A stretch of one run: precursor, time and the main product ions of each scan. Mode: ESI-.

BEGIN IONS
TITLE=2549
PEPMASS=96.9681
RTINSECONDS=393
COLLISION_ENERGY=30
78.9576 100
79.9558 5
END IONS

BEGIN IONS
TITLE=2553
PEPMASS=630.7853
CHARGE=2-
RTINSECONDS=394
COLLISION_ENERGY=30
92.0872 9
96.0076 28
109.0149 19
164.0718 90
208.1082 10
223.1209 11
226.1191 22
241.1310 100
244.0625 17
251.1270 11
252.1113 10
261.0884 14
269.1367 14
366.2874 11
442.5455 11
452.1731 60
494.2435 17
511.2732 18
549.1933 30
558.6523 11
714.2792 37
715.2761 13
END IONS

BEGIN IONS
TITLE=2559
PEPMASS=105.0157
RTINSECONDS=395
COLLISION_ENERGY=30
72.9912 100
97.6451 61
END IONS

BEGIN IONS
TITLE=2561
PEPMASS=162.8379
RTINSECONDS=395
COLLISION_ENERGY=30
57.0481 1
59.9595 1
68.8880 1
72.0441 1
91.0541 2
101.0029 1
103.0189 1
118.9909 6
142.9914 2
143.8647 1
161.0247 1
162.8384 100
END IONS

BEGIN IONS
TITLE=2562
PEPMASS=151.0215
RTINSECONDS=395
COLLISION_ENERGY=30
71.0886 8
92.9278 8
104.0199 15
105.0162 100
130.9913 11
END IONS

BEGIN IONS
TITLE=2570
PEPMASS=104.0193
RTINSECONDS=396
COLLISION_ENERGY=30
55.9843 95
102.0743 100
END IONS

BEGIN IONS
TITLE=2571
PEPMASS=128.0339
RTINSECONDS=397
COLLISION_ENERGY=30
55.7818 14
56.4062 15
58.7333 15
60.0283 19
128.0335 100
END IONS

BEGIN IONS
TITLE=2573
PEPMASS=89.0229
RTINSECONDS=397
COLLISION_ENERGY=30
59.0122 4
60.9917 2
71.0426 4
76.0479 1
87.0069 2
89.0227 100
END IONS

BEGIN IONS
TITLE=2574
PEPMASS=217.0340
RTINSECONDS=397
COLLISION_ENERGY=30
59.9177 1
68.9939 2
86.0087 6
87.0054 6
112.9840 6
127.8687 6
130.0156 2
159.8591 8
172.0258 3
199.0229 4
200.0200 3
212.8786 1
217.0334 100
END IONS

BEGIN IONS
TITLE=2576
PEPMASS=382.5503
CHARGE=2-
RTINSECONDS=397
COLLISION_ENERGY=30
70.9954 8
78.9575 100
96.9686 5
134.0455 50
139.2737 5
158.9233 11
175.9569 6
210.9998 10
272.9586 8
325.8914 5
339.0782 17
340.0824 5
346.0550 6
357.0891 14
408.0173 8
419.0455 19
533.0767 5
686.1322 8
END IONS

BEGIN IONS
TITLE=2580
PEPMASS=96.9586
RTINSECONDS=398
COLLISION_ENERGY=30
78.9576 73
96.9586 100
END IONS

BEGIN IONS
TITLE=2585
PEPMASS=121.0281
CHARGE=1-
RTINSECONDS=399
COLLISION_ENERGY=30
84.0106 1
85.1124 1
93.0332 1
113.0000 1
121.0284 100
END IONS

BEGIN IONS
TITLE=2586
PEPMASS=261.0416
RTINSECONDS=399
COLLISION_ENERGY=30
129.0189 25
130.0157 100
131.0127 55
217.0336 17
218.0318 23
243.0318 9
244.0272 8
261.0400 11
END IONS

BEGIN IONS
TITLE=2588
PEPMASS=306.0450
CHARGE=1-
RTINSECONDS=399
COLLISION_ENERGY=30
96.9586 7
130.0156 14
131.0126 8
143.0449 8
157.0268 6
173.0253 9
174.0226 94
175.0199 100
217.0335 7
218.0286 8
243.0314 9
244.0263 12
245.0237 10
262.0393 15
263.0319 9
270.9043 8
287.0403 24
288.0348 81
289.0294 19
END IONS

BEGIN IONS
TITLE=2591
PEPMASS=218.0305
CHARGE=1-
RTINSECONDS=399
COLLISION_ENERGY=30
52.0506 1
59.0397 1
68.9944 2
86.0087 2
87.0052 5
112.9841 7
127.8687 2
129.0202 1
130.0156 1
131.0126 1
144.0318 1
159.8585 3
172.0280 2
173.0253 2
174.9693 1
200.0199 2
201.0164 1
218.0316 100
END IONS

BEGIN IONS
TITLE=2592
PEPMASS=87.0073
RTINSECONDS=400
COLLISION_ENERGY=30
57.5463 23
58.7260 24
62.4210 26
72.8542 25
73.6073 25
85.0544 26
87.0069 100
END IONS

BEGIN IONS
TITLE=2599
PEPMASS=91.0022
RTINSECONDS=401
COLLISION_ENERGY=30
53.0075 36
53.1707 38
53.9511 40
70.8595 100
79.1463 37
80.3097 37
END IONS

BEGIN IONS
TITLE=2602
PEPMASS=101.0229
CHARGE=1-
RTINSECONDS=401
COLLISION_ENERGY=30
50.2193 70
56.4593 64
57.0330 100
64.3086 66
66.6294 68
72.3975 91
74.4214 72
END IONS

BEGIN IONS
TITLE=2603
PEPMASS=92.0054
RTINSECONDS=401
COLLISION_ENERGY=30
53.0954 92
75.0600 87
84.7376 100
END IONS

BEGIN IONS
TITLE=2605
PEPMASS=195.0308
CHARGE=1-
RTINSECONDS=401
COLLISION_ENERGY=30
61.0089 5
89.0037 13
92.9278 17
116.9985 4
130.9914 21
160.8408 100
190.9995 5
193.0159 5
195.0307 5
END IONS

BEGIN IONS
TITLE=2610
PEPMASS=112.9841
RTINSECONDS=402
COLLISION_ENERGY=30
68.9944 100
112.9837 6
END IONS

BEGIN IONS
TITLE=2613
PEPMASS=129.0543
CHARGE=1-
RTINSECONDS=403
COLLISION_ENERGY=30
70.9943 100
98.1347 64
END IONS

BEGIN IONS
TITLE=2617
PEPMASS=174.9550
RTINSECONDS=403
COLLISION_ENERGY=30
118.9651 8
146.9597 100
174.9560 12
END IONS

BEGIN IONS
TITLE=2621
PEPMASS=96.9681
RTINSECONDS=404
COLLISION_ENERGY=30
78.9576 100
79.9558 5
END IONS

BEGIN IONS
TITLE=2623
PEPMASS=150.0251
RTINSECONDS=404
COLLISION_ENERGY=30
74.8938 4
78.9989 8
92.9278 11
95.0318 4
104.0196 51
105.0160 100
122.9504 7
130.9927 8
END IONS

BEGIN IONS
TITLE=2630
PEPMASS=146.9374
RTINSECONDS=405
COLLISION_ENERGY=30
70.9586 8
87.9241 54
90.9323 11
102.9476 100
END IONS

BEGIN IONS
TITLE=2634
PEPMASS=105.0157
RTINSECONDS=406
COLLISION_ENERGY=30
68.0774 100
71.8046 96
END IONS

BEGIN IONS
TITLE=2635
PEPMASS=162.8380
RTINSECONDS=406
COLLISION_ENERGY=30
87.8693 1
91.0541 7
92.9941 1
101.0039 1
103.0199 1
118.0279 1
118.9908 6
135.0433 1
142.9914 1
143.8647 1
162.8384 100
END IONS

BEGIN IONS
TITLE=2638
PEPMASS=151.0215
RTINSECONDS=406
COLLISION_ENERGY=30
71.0846 5
92.9269 8
104.0190 16
105.0161 100
107.0489 8
122.9504 5
130.9913 11
END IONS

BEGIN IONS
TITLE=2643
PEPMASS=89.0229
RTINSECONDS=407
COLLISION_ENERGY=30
50.0050 1
58.8491 2
71.0125 2
71.1882 3
71.6876 1
81.8230 1
89.0227 100
END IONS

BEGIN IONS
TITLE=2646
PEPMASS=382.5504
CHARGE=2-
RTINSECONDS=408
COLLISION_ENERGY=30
71.0159 5
72.0209 5
78.9576 100
96.9686 13
109.1435 4
134.0456 60
146.5650 5
158.9252 9
174.9781 5
189.8158 4
196.2949 4
210.9998 16
215.1983 5
272.9586 9
315.0221 5
331.5154 5
339.0793 18
346.0550 11
357.0891 15
401.0488 5
408.0095 7
419.0474 17
587.7593 5
600.6451 5
662.1470 4
686.1322 9
END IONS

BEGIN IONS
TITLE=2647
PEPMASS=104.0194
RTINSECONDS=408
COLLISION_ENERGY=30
51.8559 94
72.0418 100
73.0279 95
79.7765 93
END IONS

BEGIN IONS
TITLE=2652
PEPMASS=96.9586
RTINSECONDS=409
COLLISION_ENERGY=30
78.9576 66
79.9559 4
96.9586 100
END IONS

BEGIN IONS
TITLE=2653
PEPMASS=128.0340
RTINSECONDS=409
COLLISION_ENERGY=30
52.6027 13
60.0755 15
71.3274 25
74.3904 14
84.5927 14
90.7730 14
108.3743 13
128.0331 100
END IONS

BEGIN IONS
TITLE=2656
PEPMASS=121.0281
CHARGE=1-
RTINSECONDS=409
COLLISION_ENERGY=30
50.1967 1
50.5702 1
55.7802 2
59.8434 1
63.5378 1
67.0873 1
70.6534 5
74.1354 1
109.6361 2
121.0284 100
END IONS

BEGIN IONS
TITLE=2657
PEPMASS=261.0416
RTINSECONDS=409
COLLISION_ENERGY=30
129.0202 21
130.0156 100
131.0126 52
217.0336 14
218.0316 22
243.0311 9
244.0265 8
261.0400 11
END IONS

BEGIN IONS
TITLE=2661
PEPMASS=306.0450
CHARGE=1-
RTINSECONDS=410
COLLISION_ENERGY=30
50.0658 6
54.0482 6
77.0869 6
130.0156 11
131.0126 16
173.0275 12
174.0228 99
175.0198 100
199.0735 7
210.0842 7
218.0316 10
219.0275 8
244.0263 16
245.0237 13
262.0393 17
287.0385 29
288.0339 63
289.0294 19
END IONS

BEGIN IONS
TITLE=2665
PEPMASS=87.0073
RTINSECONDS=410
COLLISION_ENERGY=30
53.2274 16
68.7105 20
69.5099 100
72.3029 20
79.0609 19
87.0069 89
END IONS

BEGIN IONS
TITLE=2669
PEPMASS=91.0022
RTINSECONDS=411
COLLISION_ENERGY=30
51.6786 44
54.0890 40
63.7357 50
65.8887 43
71.7665 100
76.2061 47
88.2919 45
END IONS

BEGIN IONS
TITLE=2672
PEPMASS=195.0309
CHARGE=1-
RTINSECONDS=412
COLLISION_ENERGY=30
61.0089 6
89.0035 17
92.9278 17
116.9985 6
130.9913 29
160.8407 100
165.8923 5
190.9995 6
193.0157 8
195.0307 6
END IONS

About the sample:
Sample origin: Homo sapiens
Mass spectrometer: Agilent 6545 QTOF
Study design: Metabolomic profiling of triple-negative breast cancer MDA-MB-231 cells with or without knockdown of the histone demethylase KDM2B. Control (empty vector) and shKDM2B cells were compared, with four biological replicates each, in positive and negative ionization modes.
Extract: 80% methanol
Material: breast cancer cells
Genotype: control (empty vector)
Strain: MDA-MB-231
This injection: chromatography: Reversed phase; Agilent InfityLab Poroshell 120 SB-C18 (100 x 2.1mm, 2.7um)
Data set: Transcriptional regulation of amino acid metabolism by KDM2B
